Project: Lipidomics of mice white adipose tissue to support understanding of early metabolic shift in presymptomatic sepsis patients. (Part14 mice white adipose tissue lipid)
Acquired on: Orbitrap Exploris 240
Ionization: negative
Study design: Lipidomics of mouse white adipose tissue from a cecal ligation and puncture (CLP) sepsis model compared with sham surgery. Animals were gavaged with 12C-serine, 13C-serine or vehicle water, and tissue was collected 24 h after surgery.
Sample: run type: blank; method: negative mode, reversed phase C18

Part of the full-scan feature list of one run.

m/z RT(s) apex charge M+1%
205.840 185 3.5e5 - -
207.837 185 3.3e5 - -
771.992 185 2.4e5 - -
769.994 185 1.8e5 - -
229.921 185 1.8e5 - -
255.822 185 1.3e5 - -
257.819 185 1.2e5 - -
219.845 185 5.0e5 - -
210.950 185 4.5e5 - -
256.955 185 3.7e5 - -
221.842 185 3.7e5 - -
215.868 185 2.7e5 - -
299.002 185 2.0e5 - -
672.026 185 1.8e5 - -
341.049 185 1.7e5 - -
229.874 185 1.5e5 - -
671.029 185 1.4e5 - -
659.999 185 1.4e5 - -
261.892 185 1.3e5 - -
209.834 185 1.2e5 - -
661.997 185 1.2e5 - -
785.092 185 1.1e5 1 54
204.974 185 1.1e5 - -
493.242 186 3.3e5 1 25
217.866 186 2.1e5 - -
502.138 186 1.7e5 1 23
239.949 186 1.4e5 - -
522.136 187 8.8e5 - -
486.159 187 4.6e5 - -
480.170 187 2.9e5 - -
221.025 187 2.6e5 - -
516.147 187 1.8e5 - -
631.078 187 1.6e5 - -
297.047 187 9.6e5 1 17
655.068 187 7.2e5 - -
656.068 187 5.2e5 - -
657.066 187 4.0e5 1 39
224.027 187 3.1e5 - -
505.051 187 2.8e5 - -
240.059 187 2.7e5 - -
225.025 187 2.1e5 - -
701.074 187 1.1e5 1 61
541.257 188 2.1e5 1 33
603.228 188 1.5e5 - -
463.113 188 1.3e5 - -
616.204 188 1.3e5 1 55
706.185 188 1.2e5 - -
898.112 188 1.2e5 - -
310.871 188 1.1e5 - -
248.960 188 1.1e5 - -
1096.424 188 1.1e5 - -
700.168 189 6.1e5 1 31
265.148 189 6.0e5 1 19
717.105 189 5.8e5 1 65
570.211 189 5.7e5 - -
277.184 189 5.6e5 1 13
445.275 189 3.6e5 - -
772.453 189 3.5e5 1 61
309.174 189 3.2e5 - -
305.215 189 2.6e5 - -
739.567 189 2.4e5 1 54
762.139 189 2.1e5 1 38
790.586 189 2.1e5 - -
807.576 189 2.0e5 - -
353.200 189 1.9e5 - -
508.282 189 1.5e5 - -
648.153 189 1.4e5 - -
1470.180 189 1.4e5 1 95
836.143 189 1.3e5 - -
671.215 189 1.3e5 - -
762.425 189 1.1e5 1 56
1067.470 189 1.1e5 1 57
316.887 189 1.1e5 - -
859.571 189 1.1e5 - -
457.226 189 1.1e6 1 33
297.153 189 9.6e5 1 16
808.573 189 8.6e5 1 47
791.582 189 7.1e5 1 49
403.306 189 5.6e5 1 24
291.200 189 4.6e5 1 26
768.156 189 3.3e5 1 31
293.179 189 3.2e5 - -
457.297 189 3.1e5 - -
781.556 189 2.6e5 1 34
959.448 189 1.9e5 1 43
830.127 189 1.8e5 1 31
1081.903 189 1.7e5 1 55
447.063 189 1.6e5 - -
843.490 189 1.6e5 - -
377.272 189 1.5e5 - -
1027.435 189 1.5e5 1 66
239.903 189 1.5e5 - -
337.205 189 1.5e5 - -
319.231 189 1.2e5 - -
841.489 189 1.1e5 1 76
397.226 189 1.1e5 - -
778.113 189 1.1e5 - -
576.863 189 1.1e5 - -
840.487 189 1.1e5 - -
632.181 190 7.5e5 1 38
